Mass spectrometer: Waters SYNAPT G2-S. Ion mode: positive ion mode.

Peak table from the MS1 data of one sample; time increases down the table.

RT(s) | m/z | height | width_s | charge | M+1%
209 | 502.491 | 2.8e2 | 12 | - | -
209 | 139.913 | 2.5e2 | 45 | - | -
209 | 638.295 | 2.4e2 | 48 | - | -
209 | 616.394 | 2.4e2 | 11 | - | -
209 | 213.110 | 2.0e2 | 12 | - | -
209 | 129.101 | 2.0e2 | 10 | - | -
209 | 345.152 | 2.0e2 | 12 | - | -
209 | 708.116 | 2.0e2 | 8 | - | -
210 | 522.586 | 2.3e2 | 7 | - | -
210 | 332.996 | 2.1e2 | 18 | - | -
212 | 472.446 | 2.9e2 | 15 | - | -
213 | 837.220 | 4.3e2 | 4 | - | -
213 | 366.404 | 3.9e2 | 25 | - | -
213 | 368.419 | 2.2e2 | 27 | - | -
213 | 278.950 | 1.9e2 | 8 | - | -
214 | 802.237 | 5.8e2 | 32 | - | -
214 | 707.115 | 3.2e2 | 20 | - | -
214 | 346.344 | 2.3e2 | 35 | - | -
215 | 536.152 | 3.2e2 | 13 | - | -
215 | 801.224 | 2.4e2 | 13 | - | -
215 | 659.223 | 2.1e2 | 15 | - | -
216 | 327.379 | 3.4e2 | 27 | - | -
216 | 333.030 | 2.2e2 | 7 | - | -
216 | 503.101 | 2.1e2 | 21 | - | -
216 | 306.304 | 2.1e2 | 6 | - | -
217 | 429.235 | 2.0e2 | 7 | - | -
217 | 226.106 | 2.0e2 | 15 | - | -
218 | 383.109 | 3.8e2 | 6 | - | -
218 | 457.082 | 3.8e2 | 4 | - | -
218 | 781.152 | 2.4e2 | 24 | - | -
218 | 183.192 | 2.1e2 | 46 | - | -
219 | 269.301 | 6.6e2 | 23 | - | -
219 | 436.153 | 4.1e2 | 4 | - | -
219 | 528.507 | 4.1e2 | 60 | - | -
219 | 423.191 | 4.0e2 | 15 | 1 | 31
219 | 614.169 | 2.6e2 | 5 | - | -
219 | 365.153 | 2.6e2 | 35 | - | -
219 | 542.565 | 2.2e2 | 8 | - | -
220 | 306.300 | 2.9e2 | 12 | - | -
220 | 810.363 | 2.4e2 | 13 | - | -
220 | 782.152 | 2.2e2 | 7 | - | -
220 | 299.106 | 1.9e2 | 17 | - | -
222 | 803.237 | 3.3e2 | 23 | - | -
222 | 363.371 | 2.2e2 | 14 | - | -
222 | 321.126 | 2.0e2 | 13 | - | -
223 | 801.248 | 5.5e2 | 10 | - | -
223 | 530.523 | 4.8e2 | 21 | - | -
223 | 335.336 | 4.2e2 | 18 | - | -
223 | 613.379 | 2.7e2 | 21 | - | -
223 | 332.352 | 2.6e2 | 22 | - | -
223 | 310.165 | 2.0e2 | 10 | - | -
224 | 782.143 | 3.5e2 | 13 | 1 | 66
224 | 129.101 | 2.8e2 | 17 | - | -
224 | 344.977 | 2.3e2 | 6 | - | -
224 | 453.205 | 2.0e2 | 11 | - | -
225 | 170.127 | 3.7e2 | 25 | - | -
225 | 217.103 | 3.6e2 | 11 | - | -
226 | 230.138 | 3.4e2 | 13 | - | -
226 | 348.321 | 2.9e2 | 15 | - | -
226 | 529.511 | 2.7e2 | 21 | - | -
226 | 315.082 | 2.0e2 | 18 | - | -
228 | 183.193 | 2.4e2 | 8 | - | -
228 | 346.308 | 2.0e2 | 14 | - | -
229 | 111.090 | 4.4e2 | 48 | - | -
229 | 659.471 | 1.9e2 | 11 | - | -
230 | 706.128 | 3.6e2 | 11 | - | -
230 | 165.111 | 2.7e2 | 10 | - | -
230 | 367.409 | 2.3e2 | 12 | - | -
230 | 352.209 | 1.9e2 | 40 | - | -
231 | 429.084 | 2.3e2 | 34 | - | -
231 | 429.231 | 1.9e2 | 13 | - | -
232 | 705.129 | 4.3e2 | 7 | - | -
232 | 392.240 | 3.1e2 | 21 | - | -
232 | 394.436 | 2.5e2 | 39 | - | -
233 | 800.248 | 6.6e2 | 11 | - | -
233 | 376.353 | 2.8e2 | 23 | - | -
233 | 786.240 | 2.3e2 | 5 | - | -
233 | 312.355 | 2.0e2 | 11 | - | -
234 | 278.953 | 2.4e2 | 12 | - | -
235 | 326.377 | 4.5e2 | 9 | - | -
236 | 570.590 | 5.5e2 | 10 | - | -
236 | 188.174 | 2.7e2 | 39 | - | -
236 | 418.239 | 2.7e2 | 18 | - | -
237 | 132.100 | 4.8e2 | 5 | - | -
237 | 198.068 | 2.8e2 | 4 | - | -
237 | 502.492 | 2.6e2 | 20 | - | -
237 | 356.066 | 2.4e2 | 4 | - | -
237 | 801.250 | 2.3e2 | 10 | - | -
237 | 112.111 | 2.1e2 | 18 | - | -
237 | 663.439 | 1.9e2 | 7 | - | -
239 | 688.196 | 4.1e2 | 16 | - | -
239 | 212.235 | 3.4e2 | 18 | - | -
239 | 368.421 | 2.1e2 | 29 | - | -
239 | 315.081 | 2.0e2 | 6 | - | -
240 | 528.508 | 3.5e2 | 18 | - | -
240 | 689.189 | 2.0e2 | 9 | - | -
241 | 124.086 | 5.2e2 | 16 | - | -
241 | 531.525 | 2.0e2 | 49 | - | -
242 | 401.209 | 3.2e2 | 7 | - | -
242 | 240.232 | 1.9e2 | 11 | - | -
244 | 285.331 | 5.8e2 | 26 | - | -
244 | 176.875 | 2.7e2 | 8 | - | -
245 | 360.954 | 5.2e2 | 40 | - | -
245 | 348.324 | 2.5e2 | 12 | - | -
245 | 294.169 | 2.3e2 | 12 | - | -
246 | 169.132 | 3.6e2 | 62 | - | -
247 | 536.161 | 3.4e2 | 3 | - | -
247 | 280.091 | 2.3e2 | 18 | - | -
247 | 194.115 | 2.0e2 | 12 | - | -
248 | 537.160 | 3.4e2 | 21 | - | -
248 | 423.198 | 3.0e2 | 6 | - | -
248 | 133.063 | 2.9e2 | 19 | - | -
248 | 522.591 | 2.9e2 | 18 | - | -
248 | 474.462 | 2.8e2 | 6 | - | -
248 | 530.516 | 2.7e2 | 10 | - | -
248 | 312.356 | 2.3e2 | 15 | - | -
248 | 186.994 | 2.3e2 | 14 | - | -
249 | 408.359 | 2.6e2 | 11 | - | -
249 | 376.356 | 2.4e2 | 12 | - | -
249 | 253.046 | 2.2e2 | 8 | - | -
249 | 762.195 | 2.1e2 | 7 | - | -
250 | 344.981 | 3.0e2 | 13 | - | -
250 | 800.221 | 2.2e2 | 9 | - | -
251 | 401.210 | 3.9e2 | 7 | - | -
251 | 552.625 | 2.4e2 | 7 | - | -
251 | 460.470 | 2.3e2 | 6 | - | -
251 | 159.008 | 2.3e2 | 9 | - | -
252 | 611.182 | 6.2e2 | 11 | - | -
252 | 102.054 | 4.0e2 | 5 | - | -
252 | 144.357 | 2.0e2 | 5 | - | -
253 | 242.067 | 3.8e2 | 5 | - | -
253 | 385.140 | 2.2e2 | 31 | - | -
254 | 705.129 | 3.5e2 | 12 | - | -
254 | 638.293 | 2.6e2 | 4 | - | -
256 | 124.086 | 5.8e2 | 5 | - | -
256 | 837.216 | 2.4e2 | 11 | - | -
256 | 142.121 | 2.3e2 | 9 | - | -
256 | 111.092 | 2.0e2 | 13 | - | -
257 | 779.133 | 5.4e2 | 8 | - | -
257 | 436.940 | 2.0e2 | 21 | - | -
258 | 262.978 | 4.7e2 | 9 | - | -
258 | 616.398 | 3.5e2 | 17 | - | -
258 | 500.477 | 3.2e2 | 5 | - | -
258 | 502.489 | 3.1e2 | 16 | - | -
258 | 810.365 | 2.6e2 | 34 | - | -
258 | 472.446 | 2.5e2 | 34 | - | -
260 | 802.235 | 3.6e2 | 11 | - | -
260 | 299.107 | 2.8e2 | 26 | - | -
260 | 763.206 | 2.7e2 | 10 | - | -
260 | 148.996 | 1.9e2 | 13 | - | -
261 | 836.233 | 5.2e2 | 16 | - | -
261 | 392.242 | 4.0e2 | 25 | - | -
261 | 344.980 | 3.0e2 | 15 | - | -
261 | 415.031 | 2.5e2 | 23 | - | -
261 | 315.084 | 2.3e2 | 21 | - | -
261 | 542.556 | 2.1e2 | 54 | 1 | 54
261 | 360.946 | 1.9e2 | 9 | - | -
262 | 188.174 | 3.6e2 | 19 | - | -
262 | 613.381 | 2.8e2 | 17 | - | -
262 | 653.351 | 2.0e2 | 10 | - | -
262 | 376.348 | 1.9e2 | 9 | - | -
263 | 217.103 | 3.7e2 | 13 | - | -
263 | 312.359 | 2.4e2 | 15 | - | -
263 | 365.153 | 2.3e2 | 7 | - | -
264 | 285.073 | 4.8e2 | 3 | - | -
264 | 528.506 | 4.3e2 | 10 | - | -
264 | 461.100 | 3.6e2 | 4 | - | -
264 | 258.277 | 3.4e2 | 18 | - | -
265 | 179.003 | 5.0e2 | 4 | - | -
265 | 781.135 | 4.8e2 | 11 | - | -
265 | 124.023 | 4.6e2 | 42 | - | -
265 | 209.151 | 2.2e2 | 44 | - | -
265 | 394.437 | 2.0e2 | 11 | - | -
266 | 202.117 | 5.9e2 | 7 | - | -
266 | 294.170 | 2.8e2 | 18 | - | -
267 | 181.168 | 3.8e2 | 6 | - | -
268 | 256.962 | 4.3e2 | 23 | - | -
268 | 253.044 | 2.8e2 | 22 | - | -
268 | 488.504 | 2.7e2 | 22 | - | -
268 | 226.174 | 2.2e2 | 5 | - | -
269 | 109.075 | 4.9e2 | 6 | - | -
269 | 111.090 | 3.6e2 | 24 | - | -
269 | 126.101 | 3.3e2 | 4 | - | -
269 | 802.241 | 2.4e2 | 14 | - | -
269 | 422.472 | 2.0e2 | 8 | - | -
270 | 835.237 | 6.5e2 | 10 | - | -
270 | 837.222 | 2.8e2 | 5 | - | -
271 | 368.420 | 2.6e2 | 11 | - | -
271 | 144.926 | 2.6e2 | 30 | - | -
271 | 226.105 | 2.1e2 | 13 | - | -
271 | 341.017 | 2.1e2 | 13 | - | -
272 | 352.210 | 2.8e2 | 16 | - | -
272 | 338.964 | 2.7e2 | 11 | - | -
273 | 724.332 | 2.9e2 | 12 | - | -
273 | 269.018 | 2.4e2 | 30 | - | -
274 | 326.373 | 5.9e2 | 12 | - | -
274 | 262.977 | 4.9e2 | 10 | - | -
274 | 315.081 | 2.3e2 | 10 | - | -
274 | 453.202 | 2.3e2 | 15 | - | -
274 | 638.299 | 2.0e2 | 9 | - | -
274 | 831.292 | 1.9e2 | 16 | - | -
276 | 615.396 | 6.0e2 | 57 | - | -
276 | 104.991 | 5.0e2 | 16 | - | -
276 | 344.982 | 3.1e2 | 7 | - | -
277 | 803.235 | 2.1e2 | 6 | - | -
278 | 345.152 | 2.0e2 | 23 | - | -
278 | 409.178 | 2.0e2 | 13 | - | -
279 | 706.123 | 6.4e2 | 13 | - | -
279 | 707.121 | 4.9e2 | 20 | - | -
279 | 708.121 | 3.6e2 | 12 | - | -
279 | 659.223 | 3.4e2 | 36 | - | -
279 | 639.268 | 3.2e2 | 11 | - | -
279 | 555.178 | 3.0e2 | 12 | - | -
279 | 377.932 | 2.0e2 | 8 | - | -
280 | 706.134 | 3.4e2 | 14 | - | -
280 | 296.924 | 3.3e2 | 6 | - | -
280 | 727.251 | 2.0e2 | 10 | - | -
281 | 416.889 | 4.5e2 | 4 | - | -
281 | 270.827 | 4.3e2 | 5 | - | -
281 | 182.055 | 3.1e2 | 8 | - | -
281 | 528.509 | 2.8e2 | 29 | - | -
282 | 356.851 | 6.4e2 | 5 | - | -
282 | 652.776 | 6.3e2 | 4 | - | -
282 | 112.895 | 5.7e2 | 8 | - | -
282 | 353.035 | 4.6e2 | 7 | - | -
282 | 220.939 | 4.2e2 | 5 | - | -
282 | 212.849 | 3.3e2 | 8 | - | -
282 | 783.143 | 3.1e2 | 40 | - | -
282 | 114.892 | 2.9e2 | 4 | - | -
282 | 432.835 | 2.6e2 | 5 | - | -
282 | 375.210 | 2.5e2 | 14 | - | -
282 | 429.235 | 2.4e2 | 11 | - | -
282 | 830.760 | 2.3e2 | 4 | - | -
282 | 452.911 | 2.0e2 | 10 | - | -
282 | 635.404 | 1.9e2 | 6 | - | -
283 | 284.994 | 6.3e2 | 6 | - | -
283 | 402.093 | 4.6e2 | 6 | - | -
283 | 783.135 | 3.9e2 | 10 | - | -
283 | 300.943 | 3.9e2 | 7 | - | -
283 | 401.115 | 3.6e2 | 23 | - | -
283 | 573.185 | 3.1e2 | 10 | - | -
283 | 525.109 | 2.8e2 | 7 | - | -
283 | 697.179 | 2.4e2 | 5 | - | -
284 | 278.949 | 5.6e2 | 11 | - | -
284 | 500.481 | 2.3e2 | 7 | - | -
285 | 146.164 | 4.2e2 | 33 | - | -
285 | 707.131 | 2.9e2 | 8 | 1 | 61
285 | 487.151 | 2.5e2 | 74 | - | -
285 | 503.327 | 2.2e2 | 35 | - | -
285 | 209.151 | 2.0e2 | 17 | - | -
286 | 799.246 | 5.4e2 | 12 | - | -
286 | 171.147 | 4.8e2 | 19 | - | -
288 | 112.111 | 4.6e2 | 33 | - | -
288 | 321.127 | 2.6e2 | 17 | - | -
288 | 334.918 | 2.6e2 | 4 | - | -
288 | 294.173 | 2.4e2 | 12 | - | -
290 | 281.048 | 3.7e2 | 7 | - | -
290 | 688.196 | 3.2e2 | 13 | 1 | 59
290 | 194.152 | 2.8e2 | 33 | - | -
290 | 312.359 | 2.6e2 | 16 | - | -
290 | 297.142 | 2.3e2 | 9 | - | -
290 | 612.182 | 2.3e2 | 10 | - | -
290 | 831.288 | 2.1e2 | 21 | - | -
290 | 436.938 | 2.0e2 | 15 | - | -
290 | 725.335 | 2.0e2 | 11 | - | -
291 | 516.538 | 3.7e2 | 19 | - | -
291 | 129.101 | 2.3e2 | 9 | - | -
291 | 149.023 | 2.3e2 | 18 | - | -
291 | 258.278 | 2.3e2 | 8 | - | -
291 | 352.212 | 2.2e2 | 18 | - | -
291 | 613.174 | 2.1e2 | 46 | - | -
292 | 132.101 | 5.0e2 | 5 | - | -
292 | 408.356 | 2.7e2 | 8 | - | -
292 | 537.158 | 2.3e2 | 6 | - | -
292 | 310.163 | 2.3e2 | 16 | - | -
292 | 420.967 | 2.2e2 | 24 | - | -
292 | 368.421 | 2.2e2 | 16 | - | -
292 | 174.088 | 1.9e2 | 11 | - | -
293 | 348.321 | 3.5e2 | 21 | - | -
294 | 169.132 | 3.1e2 | 12 | - | -
294 | 616.404 | 2.3e2 | 10 | - | -
294 | 189.169 | 2.1e2 | 19 | - | -
294 | 226.180 | 1.9e2 | 10 | - | -
295 | 530.519 | 3.3e2 | 10 | - | -
295 | 376.930 | 2.9e2 | 10 | - | -
295 | 415.031 | 2.1e2 | 27 | - | -
295 | 445.287 | 1.9e2 | 8 | - | -
296 | 144.100 | 6.0e2 | 30 | - | -
296 | 474.461 | 3.4e2 | 13 | - | -
296 | 837.235 | 2.5e2 | 15 | - | -
296 | 261.129 | 2.2e2 | 14 | - | -
297 | 800.247 | 5.8e2 | 9 | - | -
297 | 124.086 | 5.3e2 | 24 | - | -
297 | 536.159 | 2.7e2 | 11 | - | -
297 | 158.011 | 2.5e2 | 14 | - | -
297 | 488.508 | 2.3e2 | 14 | - | -
299 | 836.221 | 5.6e2 | 6 | - | -
299 | 570.593 | 3.4e2 | 13 | - | -
299 | 401.213 | 3.0e2 | 12 | - | -
299 | 522.591 | 2.5e2 | 37 | - | -
300 | 780.148 | 6.5e2 | 6 | - | -
300 | 460.473 | 3.6e2 | 21 | - | -
301 | 802.235 | 4.3e2 | 14 | - | -
301 | 281.085 | 2.2e2 | 7 | - | -
302 | 763.215 | 2.6e2 | 11 | - | -
302 | 529.514 | 2.2e2 | 11 | - | -
303 | 124.023 | 4.4e2 | 32 | - | -
303 | 745.253 | 2.8e2 | 21 | - | -
303 | 280.093 | 2.1e2 | 18 | - | -
304 | 257.078 | 5.1e2 | 4 | - | -
304 | 528.505 | 3.9e2 | 10 | - | -
305 | 836.230 | 5.0e2 | 31 | 1 | 50
305 | 159.006 | 3.9e2 | 28 | - | -
305 | 810.365 | 2.7e2 | 20 | 1 | 64
305 | 275.102 | 2.5e2 | 18 | - | -
305 | 440.171 | 2.2e2 | 14 | - | -
305 | 100.075 | 2.1e2 | 28 | - | -
306 | 247.163 | 3.4e2 | 17 | - | -
306 | 392.241 | 3.4e2 | 33 | - | -
306 | 472.443 | 2.8e2 | 15 | - | -
307 | 260.204 | 2.2e2 | 7 | - | -
307 | 659.231 | 2.2e2 | 10 | - | -
307 | 391.208 | 2.0e2 | 9 | - | -
307 | 143.029 | 1.9e2 | 11 | - | -
308 | 500.477 | 2.3e2 | 7 | - | -
308 | 240.984 | 2.1e2 | 19 | - | -
309 | 781.131 | 3.4e2 | 12 | - | -
309 | 158.995 | 2.5e2 | 15 | - | -
309 | 831.297 | 2.4e2 | 22 | - | -
309 | 102.967 | 2.0e2 | 17 | - | -
311 | 230.122 | 6.2e2 | 4 | - | -
311 | 310.163 | 3.0e2 | 3 | - | -
311 | 639.300 | 2.0e2 | 11 | - | -
312 | 230.245 | 5.4e2 | 33 | - | -
312 | 278.953 | 3.9e2 | 10 | - | -
312 | 188.174 | 3.4e2 | 9 | - | -
312 | 352.209 | 2.2e2 | 20 | - | -
312 | 261.126 | 2.0e2 | 13 | - | -
312 | 542.559 | 1.9e2 | 44 | - | -
313 | 338.964 | 4.8e2 | 11 | - | -
313 | 831.287 | 2.6e2 | 11 | 1 | 59
313 | 409.177 | 2.3e2 | 11 | - | -
313 | 724.322 | 2.1e2 | 7 | - | -
313 | 534.247 | 1.9e2 | 18 | - | -
314 | 389.395 | 3.4e2 | 10 | - | -
314 | 707.122 | 2.9e2 | 13 | 1 | 54
314 | 170.127 | 2.0e2 | 14 | - | -
316 | 258.276 | 3.4e2 | 7 | - | -
316 | 212.237 | 3.4e2 | 7 | - | -
316 | 348.322 | 2.5e2 | 27 | - | -
317 | 724.333 | 2.8e2 | 24 | - | -
317 | 763.204 | 1.9e2 | 12 | - | -
318 | 389.391 | 3.3e2 | 39 | - | -
318 | 269.303 | 2.2e2 | 8 | - | -
319 | 643.249 | 4.2e2 | 6 | - | -
319 | 557.216 | 3.0e2 | 16 | - | -
319 | 815.324 | 2.7e2 | 5 | - | -
319 | 363.368 | 2.4e2 | 32 | - | -
320 | 386.119 | 6.6e2 | 5 | - | -
320 | 375.094 | 5.7e2 | 4 | - | -
320 | 288.084 | 5.5e2 | 7 | - | -
320 | 281.088 | 4.9e2 | 8 | - | -
320 | 413.260 | 4.2e2 | 4 | - | -
320 | 430.156 | 3.7e2 | 4 | - | -
320 | 231.064 | 3.4e2 | 15 | - | -
320 | 180.976 | 3.3e2 | 8 | - | -
320 | 366.970 | 2.6e2 | 4 | - | -
320 | 247.000 | 2.5e2 | 4 | - | -
320 | 763.170 | 2.4e2 | 8 | - | -
321 | 133.023 | 4.2e2 | 6 | - | -
321 | 426.981 | 3.5e2 | 4 | - | -
321 | 837.188 | 3.2e2 | 6 | - | -
321 | 321.088 | 2.7e2 | 4 | - | -
321 | 391.208 | 2.2e2 | 7 | - | -
321 | 395.162 | 2.2e2 | 7 | - | -
321 | 315.084 | 2.1e2 | 8 | - | -
322 | 345.978 | 4.0e2 | 7 | - | -
322 | 306.303 | 3.7e2 | 26 | - | -
322 | 260.204 | 2.7e2 | 9 | - | -
322 | 571.596 | 1.9e2 | 15 | - | -
323 | 160.899 | 5.7e2 | 14 | - | -
323 | 729.279 | 2.1e2 | 13 | - | -
323 | 335.338 | 2.0e2 | 10 | - | -
327 | 176.874 | 3.6e2 | 11 | - | -
327 | 801.247 | 2.5e2 | 11 | - | -
329 | 402.404 | 4.8e2 | 4 | - | -
329 | 537.159 | 2.2e2 | 37 | - | -
329 | 429.083 | 2.2e2 | 9 | - | -
330 | 294.167 | 2.8e2 | 9 | - | -
330 | 552.628 | 2.6e2 | 9 | - | -
332 | 139.121 | 2.3e2 | 5 | - | -
333 | 611.184 | 3.6e2 | 23 | - | -
333 | 802.243 | 2.1e2 | 7 | - | -
333 | 474.458 | 2.0e2 | 16 | - | -
333 | 487.150 | 1.9e2 | 11 | - | -
334 | 258.276 | 4.8e2 | 15 | - | -
334 | 724.328 | 3.0e2 | 21 | 1 | 51
334 | 261.129 | 2.8e2 | 23 | - | -
334 | 570.586 | 2.6e2 | 13 | - | -
334 | 118.084 | 2.5e2 | 34 | - | -
